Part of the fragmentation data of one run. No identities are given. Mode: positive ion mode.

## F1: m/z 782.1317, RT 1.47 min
144.081: 100
145.087: 13
161.111: 11
622.028: 25
623.045: 4

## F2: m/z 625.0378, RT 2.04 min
331.954: 2
351.961: 1
393.972: 3
413.977: 2
415.973: 2
455.989: 3
475.995: 3
477.990: 5
540.007: 12
541.008: 2
558.017: 4
622.028: 100
623.032: 18

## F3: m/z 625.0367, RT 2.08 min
331.954: 1
351.960: 1
393.972: 2
413.977: 2
415.973: 2
455.988: 2
475.994: 2
477.989: 5
540.006: 12
541.010: 2
558.017: 4
622.028: 100
623.032: 18

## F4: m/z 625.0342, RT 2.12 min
331.955: 1
351.960: 1
393.972: 3
413.978: 1
415.974: 1
455.988: 2
475.995: 2
477.990: 5
540.006: 12
541.008: 2
558.018: 4
622.029: 100
623.032: 18

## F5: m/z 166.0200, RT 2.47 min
68.014: 3
80.050: 14
81.036: 7
84.962: 3
94.051: 3
96.045: 3
105.047: 5
107.035: 5
108.045: 9
110.007: 4
111.014: 4
122.006: 3
133.040: 7
134.048: 56
135.051: 5
137.018: 87
138.003: 10
138.023: 15
139.010: 3
148.007: 4
166.021: 100

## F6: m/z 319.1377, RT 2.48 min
179.035: 4
213.088: 4
214.086: 4
223.028: 4
231.077: 5
231.104: 5
261.131: 30
269.073: 3
274.145: 10
277.041: 4
277.132: 5
295.053: 5
303.141: 4
317.146: 4
319.137: 100

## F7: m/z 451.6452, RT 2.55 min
97.030: 15
130.052: 1
150.055: 2
159.067: 2
168.067: 5
177.079: 3
178.047: 1
187.064: 4
196.061: 4
204.089: 100
205.091: 12
210.015: 3
242.067: 3
431.201: 1

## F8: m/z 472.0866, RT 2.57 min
97.030: 10
98.991: 5
129.106: 4
159.067: 12
160.074: 4
177.075: 5
178.082: 6
187.065: 8
196.061: 6
196.955: 5
204.089: 100
205.092: 9
206.075: 6
210.019: 6
298.036: 5
316.038: 11
334.045: 4
364.047: 8
469.164: 5

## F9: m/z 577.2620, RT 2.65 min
243.065: 5
445.217: 28
577.263: 100

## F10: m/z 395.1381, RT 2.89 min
99.044: 10
100.038: 4
110.068: 2
120.080: 4
124.040: 3
124.088: 11
128.077: 3
145.099: 2
148.077: 7
155.086: 3
156.010: 5
166.083: 4
179.054: 4
186.032: 4
192.098: 3
194.106: 3
201.089: 2
204.045: 18
206.083: 9
208.099: 3
224.091: 7
225.105: 3
272.061: 3
305.097: 3
313.172: 2
377.125: 3
393.210: 100
395.138: 15

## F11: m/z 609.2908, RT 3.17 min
110.062: 3
122.060: 6
124.075: 7
136.077: 5
140.071: 46
141.074: 3
142.087: 56
143.090: 5
148.077: 53
149.080: 5
154.086: 6
164.071: 34
165.076: 8
182.082: 68
183.086: 10
287.139: 100
288.143: 16
298.133: 4
315.132: 3
321.145: 5
323.160: 11
329.151: 10
330.155: 4
345.138: 4
438.203: 3
456.209: 6
468.211: 3
609.286: 5

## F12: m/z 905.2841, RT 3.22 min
303.085: 3
903.275: 30
905.284: 100

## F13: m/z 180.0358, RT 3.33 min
78.036: 1
79.059: 1
91.057: 2
93.046: 4
93.072: 1
105.070: 1
106.027: 2
107.032: 1
123.014: 2
137.018: 64
138.020: 4
139.014: 2
165.012: 100
166.016: 10
167.009: 2
180.036: 11

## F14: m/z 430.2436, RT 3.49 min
81.069: 3
84.082: 3
99.045: 6
102.093: 5
115.041: 9
123.119: 17
124.122: 3
159.067: 29
160.070: 3
176.094: 2
177.096: 1
216.124: 100
217.126: 11
218.127: 4
242.143: 4
257.079: 1
284.138: 1
313.078: 1
428.234: 1
430.245: 8

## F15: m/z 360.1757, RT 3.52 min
99.046: 89
111.045: 47
161.063: 43
163.029: 77
181.038: 43
182.068: 47
183.077: 50
189.045: 61
193.124: 46
233.066: 38
239.069: 37
239.111: 42
257.085: 46
259.117: 52
261.142: 33
271.098: 36
277.097: 39
278.102: 43
303.142: 93
305.156: 64
321.125: 37
331.168: 56
335.654: 39
342.228: 35
347.169: 100
357.667: 100
358.163: 42
360.174: 89

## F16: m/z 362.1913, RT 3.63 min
87.045: 45
89.060: 87
107.049: 50
111.046: 41
123.083: 37
125.095: 34
129.053: 37
133.098: 49
136.063: 100
144.079: 35
147.044: 40
159.080: 32
170.059: 80
173.100: 33
185.072: 28
188.055: 37
189.044: 44
197.062: 29
209.058: 33
231.138: 28
237.098: 32
278.100: 37
281.089: 31
283.168: 47
289.133: 29
297.089: 76
360.176: 56
360.213: 39

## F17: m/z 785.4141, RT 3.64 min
785.413: 100

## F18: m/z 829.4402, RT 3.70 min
133.087: 1
829.441: 100

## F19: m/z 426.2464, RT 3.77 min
87.044: 17
89.061: 72
99.044: 28
111.047: 17
122.066: 9
125.063: 7
129.057: 9
131.070: 11
133.087: 100
137.064: 10
144.078: 9
177.112: 34
189.046: 7
207.057: 13
218.099: 8
221.142: 8
233.065: 18
251.078: 11
277.100: 12
284.133: 8
365.157: 8
375.202: 8
403.209: 9
403.713: 10

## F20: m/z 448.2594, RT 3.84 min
87.046: 13
89.062: 100
99.047: 20
122.066: 13
131.069: 15
133.086: 84
134.091: 12
136.063: 20
144.079: 42
155.071: 12
166.088: 21
177.089: 13
177.113: 37
207.056: 16
218.105: 14
233.070: 17
240.113: 14
251.082: 20
262.126: 20
277.094: 41
312.094: 11
321.119: 12
376.199: 12
403.082: 38
425.729: 14
445.197: 13
445.724: 20
446.306: 15

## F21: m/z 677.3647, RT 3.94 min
89.060: 5
111.044: 1
113.060: 1
133.086: 7
155.071: 1
177.112: 3
217.105: 1
243.125: 1
261.131: 2
287.150: 1
305.160: 3
349.185: 3
393.211: 3
437.235: 4
438.243: 1
481.262: 5
525.287: 3
569.314: 1
652.351: 1
652.839: 1
653.343: 1
655.349: 1
663.329: 1
674.355: 16
674.857: 9
675.358: 5
675.856: 2
677.365: 100

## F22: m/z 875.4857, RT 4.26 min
89.060: 16
131.072: 3
133.086: 25
137.059: 2
161.060: 3
175.099: 4
177.112: 15
199.098: 4
201.113: 3
261.132: 3
329.067: 3
349.184: 3
367.197: 2
393.211: 5
419.224: 2
463.258: 2
481.259: 5
483.275: 2
525.289: 8
551.308: 3
569.320: 8
657.361: 4
745.423: 2
854.456: 2
872.472: 6
872.974: 5
873.472: 5
875.481: 100

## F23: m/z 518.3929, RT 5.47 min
123.043: 5
123.081: 4
131.088: 3
133.102: 4
135.081: 3
137.056: 3
147.118: 3
149.134: 3
183.058: 3
197.078: 3
239.065: 3
263.057: 3
353.195: 3
459.286: 3
503.396: 3
515.330: 5
515.376: 6
516.342: 5
518.393: 100

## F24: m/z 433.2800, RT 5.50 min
95.086: 6
109.103: 8
123.044: 7
135.115: 5
136.062: 44
137.047: 100
148.117: 5
163.074: 5
171.120: 5
172.125: 4
173.099: 5
213.103: 6
215.153: 4
261.217: 6
293.190: 5
376.244: 7
415.269: 9
431.276: 5

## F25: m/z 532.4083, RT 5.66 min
121.065: 2
125.102: 2
137.059: 4
149.095: 2
151.114: 2
170.117: 2
175.149: 3
185.138: 2
197.079: 2
205.154: 2
211.097: 3
225.124: 3
238.096: 2
298.274: 8
299.288: 3
318.276: 2
437.320: 2
439.350: 4
440.356: 2
475.274: 2
529.275: 2
529.356: 4
530.328: 2
530.374: 4
532.408: 100

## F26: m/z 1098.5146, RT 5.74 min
261.123: 18
316.170: 11
374.206: 13
392.195: 25
408.159: 24
437.197: 11
447.213: 20
521.252: 12
550.287: 15
560.288: 14
578.271: 26
579.282: 15
652.313: 11
691.362: 24
692.367: 13
707.315: 16
838.391: 32
839.398: 14
912.446: 10
951.487: 33
952.479: 19
970.510: 12
985.437: 13
1006.516: 14
1034.507: 43
1035.517: 25
1036.513: 11
1098.507: 100

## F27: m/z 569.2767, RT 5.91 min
95.085: 3
123.043: 4
135.041: 3
179.070: 4
195.101: 3
209.082: 3
220.039: 3
235.130: 4
237.112: 8
246.036: 3
251.129: 3
255.120: 4
297.243: 10
299.221: 3
299.260: 21
300.266: 4
313.172: 3
337.239: 2
338.241: 3
488.277: 3
495.126: 2
496.244: 3
509.259: 3
523.232: 3
566.289: 3
567.266: 6
567.363: 5
569.278: 100

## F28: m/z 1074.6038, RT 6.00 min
261.127: 4
342.184: 10
374.214: 7
392.198: 4
461.257: 4
489.250: 20
490.255: 4
560.324: 8
588.321: 23
589.326: 9
673.408: 4
701.401: 20
702.407: 10
733.439: 4
784.436: 5
848.440: 13
849.442: 6
897.526: 5
898.523: 4
933.521: 4
961.523: 25
962.524: 18
963.517: 5
1010.605: 10
1011.617: 7
1046.614: 8
1047.613: 4
1074.604: 100

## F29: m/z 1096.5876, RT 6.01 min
620.773: 1
962.518: 3
990.577: 2
1006.571: 2
1032.385: 1
1032.588: 47
1033.483: 1
1033.592: 40
1034.599: 7
1035.596: 3
1075.612: 2
1081.562: 1
1096.585: 100

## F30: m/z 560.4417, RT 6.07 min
107.086: 3
109.063: 3
135.116: 3
137.059: 5
161.096: 2
177.091: 3
181.082: 3
187.064: 3
189.161: 4
207.146: 3
207.170: 3
211.148: 3
231.099: 3
237.107: 3
279.193: 3
295.149: 3
349.176: 4
383.185: 5
395.182: 3
413.208: 3
469.209: 3
479.351: 3
525.285: 5
558.382: 3
558.423: 3
560.440: 100

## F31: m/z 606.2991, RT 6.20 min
109.065: 4
109.100: 4
131.085: 9
139.076: 4
158.089: 4
169.108: 5
199.113: 4
209.077: 8
230.099: 8
280.108: 6
295.150: 6
309.130: 5
312.079: 47
313.080: 8
314.092: 5
323.149: 4
334.167: 4
335.217: 17
337.272: 7
443.229: 9
462.219: 4
496.223: 4
588.294: 35
589.297: 11
590.295: 6
603.387: 7
604.456: 5
606.300: 100

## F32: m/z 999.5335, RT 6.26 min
337.168: 2
508.243: 3
515.236: 5
527.239: 7
528.246: 3
535.997: 2
935.536: 84
936.538: 48
937.544: 14
938.526: 4
984.515: 2
997.573: 2
999.533: 100

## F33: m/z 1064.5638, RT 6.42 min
245.128: 28
261.126: 24
334.156: 11
374.212: 35
392.199: 54
447.203: 22
532.300: 15
550.280: 20
560.296: 20
578.279: 47
579.286: 16
594.276: 16
663.364: 12
673.378: 20
691.362: 36
692.363: 17
765.393: 11
775.411: 11
838.392: 34
839.402: 17
887.492: 10
923.481: 13
951.483: 77
952.485: 41
953.473: 18
1001.558: 13
1037.576: 14
1064.560: 100

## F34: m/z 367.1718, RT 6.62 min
93.071: 3
105.070: 3
107.089: 2
111.081: 2
123.080: 3
123.116: 3
135.081: 2
137.058: 3
151.076: 3
151.110: 2
152.086: 2
153.087: 2
163.072: 3
170.109: 4
179.072: 4
181.084: 5
194.129: 5
211.145: 3
235.171: 4
237.104: 2
283.245: 3
319.264: 5
347.259: 16
348.260: 4
365.202: 4
365.270: 100
365.317: 8

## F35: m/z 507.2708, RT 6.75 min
83.088: 5
109.100: 5
115.038: 6
121.104: 6
125.060: 5
133.107: 8
149.134: 5
155.011: 7
176.993: 56
195.004: 100
199.180: 6
215.142: 6
255.235: 5
269.040: 13
278.245: 8
290.286: 6
313.274: 65
314.279: 19
315.286: 5
337.281: 6
353.261: 8
415.222: 22
416.229: 9
433.232: 14
434.243: 5
489.257: 11
505.310: 10
507.267: 80

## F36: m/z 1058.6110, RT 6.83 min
120.083: 4
342.182: 11
344.191: 4
392.193: 9
461.261: 6
489.249: 27
490.252: 10
491.256: 9
492.275: 4
560.322: 8
588.313: 35
589.328: 13
604.346: 11
673.412: 4
701.398: 21
702.403: 15
717.430: 5
718.439: 5
814.477: 4
832.438: 23
833.444: 15
917.533: 4
945.524: 62
946.522: 34
947.535: 14
948.537: 5
1030.626: 4
1058.608: 100

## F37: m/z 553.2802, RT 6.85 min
144.068: 2
313.151: 1
381.186: 1
421.205: 1
435.219: 2
448.229: 1
449.232: 2
453.270: 3
454.256: 1
465.228: 3
479.248: 2
492.256: 1
493.251: 1
507.242: 4
508.242: 2
521.256: 2
522.266: 2
523.273: 16
524.274: 6
525.226: 2
525.285: 6
526.294: 2
535.278: 2
536.276: 2
537.266: 2
551.152: 1
551.266: 72
553.280: 100

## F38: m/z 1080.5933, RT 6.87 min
411.219: 5
423.223: 5
1078.638: 7
1080.584: 100

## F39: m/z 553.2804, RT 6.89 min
125.060: 3
165.091: 5
179.069: 3
181.078: 4
197.083: 4
223.095: 6
295.153: 3
297.130: 3
319.225: 5
321.161: 3
435.215: 3
449.240: 4
507.253: 5
508.248: 6
515.325: 3
522.249: 4
523.224: 3
523.271: 18
524.271: 9
525.228: 3
525.263: 3
525.292: 5
533.259: 3
550.357: 5
550.625: 3
551.265: 92
551.371: 11
553.280: 100

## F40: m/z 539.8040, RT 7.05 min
123.043: 2
166.159: 2
179.066: 1
237.108: 2
295.152: 1
339.193: 3
355.222: 2
363.190: 2
370.177: 2
371.204: 1
371.709: 1
412.723: 8
413.223: 2
419.728: 3
420.237: 3
426.724: 2
452.270: 3
469.261: 5
469.769: 3
476.270: 3
476.764: 2
477.774: 2
517.297: 2
525.807: 11
526.307: 7
526.807: 3
530.799: 2
539.804: 100

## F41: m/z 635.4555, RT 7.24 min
123.046: 2
137.061: 2
197.079: 2
209.079: 6
321.242: 15
322.244: 4
335.147: 5
335.177: 3
335.217: 3
336.234: 2
337.132: 3
337.164: 11
337.208: 37
338.212: 8
339.141: 11
341.158: 7
341.207: 2
343.222: 10
355.217: 100
356.220: 17
357.208: 3
373.228: 86
374.230: 15
375.237: 3
377.221: 2
633.348: 2
633.428: 3
635.455: 45

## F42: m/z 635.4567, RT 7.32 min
137.058: 4
181.085: 4
209.077: 7
223.093: 5
237.113: 5
321.242: 33
322.246: 7
335.149: 10
335.185: 5
335.220: 4
335.252: 6
337.126: 7
337.166: 15
337.205: 48
338.207: 10
339.144: 15
339.178: 9
341.155: 9
342.163: 4
343.224: 12
355.217: 100
356.223: 23
373.228: 79
374.233: 17
632.394: 4
633.333: 6
633.414: 9
635.452: 38

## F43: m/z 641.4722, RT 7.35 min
123.042: 3
123.119: 3
177.092: 3
181.083: 6
193.084: 4
197.078: 5
209.080: 6
223.097: 3
267.124: 3
295.148: 3
321.241: 13
322.248: 3
337.205: 3
339.139: 3
340.142: 4
341.155: 15
343.174: 6
343.222: 100
344.226: 25
345.233: 10
347.254: 4
351.178: 3
355.217: 3
554.245: 3
581.241: 3
623.241: 3
639.374: 5
639.427: 4

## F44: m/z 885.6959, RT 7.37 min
123.043: 3
145.099: 3
149.135: 5
175.149: 6
177.165: 100
178.169: 19
189.168: 11
191.179: 4
203.182: 16
204.182: 4
207.176: 3
215.181: 3
217.198: 5
235.172: 4
247.169: 7
249.185: 9
250.189: 3
343.226: 6
343.265: 3
379.339: 8
380.339: 4
397.340: 7
398.348: 5
425.342: 26
426.343: 11
443.353: 5
882.573: 4
883.576: 8

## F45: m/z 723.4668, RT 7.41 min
137.054: 4
181.083: 4
203.179: 3
215.182: 3
221.114: 3
237.113: 5
281.138: 3
295.147: 5
321.238: 7
323.152: 4
343.225: 18
344.226: 4
365.194: 9
423.204: 6
425.215: 100
425.278: 4
425.344: 4
426.220: 19
426.292: 3
427.167: 3
427.223: 6
428.230: 3
497.321: 3
720.499: 5
721.363: 5
721.438: 6
721.493: 13
723.461: 6

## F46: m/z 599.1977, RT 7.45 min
99.041: 4
469.131: 9
470.142: 17
471.149: 10
472.139: 6
474.140: 4
484.161: 8
497.171: 8
498.168: 7
499.182: 24
500.181: 10
501.126: 5
501.178: 12
502.168: 4
503.180: 6
553.189: 5
555.188: 6
569.189: 7
570.158: 26
571.204: 100
572.159: 14
572.207: 38
573.200: 64
574.206: 28
575.200: 21
597.181: 4
597.313: 4
599.200: 79

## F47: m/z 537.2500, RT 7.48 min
123.041: 1
123.082: 1
159.115: 2
173.132: 2
177.091: 2
181.083: 1
237.109: 3
340.322: 2
393.213: 1
408.232: 2
440.219: 1
441.224: 1
463.254: 2
464.220: 24
465.223: 7
466.229: 2
477.234: 3
481.260: 3
491.231: 1
509.260: 6
519.242: 3
520.250: 2
520.400: 1
534.282: 1
534.401: 1
535.230: 2
535.359: 6
537.250: 100

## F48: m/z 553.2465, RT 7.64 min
189.164: 3
203.184: 3
454.240: 2
463.213: 2
463.247: 2
464.245: 2
466.236: 2
478.235: 19
479.239: 8
480.256: 2
481.257: 4
491.247: 3
492.252: 2
507.235: 2
509.254: 11
510.254: 3
522.226: 2
523.271: 7
524.272: 2
525.249: 8
526.255: 4
533.263: 2
534.258: 2
535.235: 2
536.241: 2
551.266: 100
551.370: 4
553.248: 32

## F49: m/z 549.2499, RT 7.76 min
181.085: 3
271.121: 3
295.116: 3
319.114: 5
375.173: 7
421.242: 3
423.246: 2
431.231: 3
433.209: 4
434.205: 3
447.218: 3
451.224: 3
461.196: 4
463.217: 4
478.238: 19
479.244: 4
493.255: 9
494.262: 3
495.276: 3
521.255: 32
522.258: 13
523.268: 17
524.274: 7
533.250: 3
535.274: 3
536.256: 3
547.361: 3
549.250: 100

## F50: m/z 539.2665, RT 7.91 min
97.102: 1
123.080: 1
137.058: 2
165.089: 1
179.069: 2
179.105: 1
181.085: 1
193.087: 2
195.104: 2
205.078: 1
235.132: 2
237.119: 1
349.193: 1
351.173: 1
451.214: 1
467.215: 1
477.267: 1
479.246: 2
480.254: 4
495.279: 2
496.281: 2
510.221: 2
524.242: 2
536.334: 1
536.431: 1
537.253: 2
537.388: 3
539.266: 100

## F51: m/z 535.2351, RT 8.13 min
119.085: 3
123.042: 4
137.058: 4
145.102: 3
147.122: 3
181.088: 4
193.083: 5
197.078: 6
259.107: 3
279.146: 3
449.230: 3
463.250: 4
475.223: 7
476.223: 4
479.232: 3
489.226: 7
508.240: 6
533.253: 3
533.357: 3
533.409: 4
535.236: 100

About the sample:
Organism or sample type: Diceros bicornis
MS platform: maXis
Preparation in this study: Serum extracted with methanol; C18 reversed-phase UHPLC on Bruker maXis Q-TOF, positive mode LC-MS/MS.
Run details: material: serum; extract: methanol
Study: SD Zoo - Rhino serum - 2020
MassIVE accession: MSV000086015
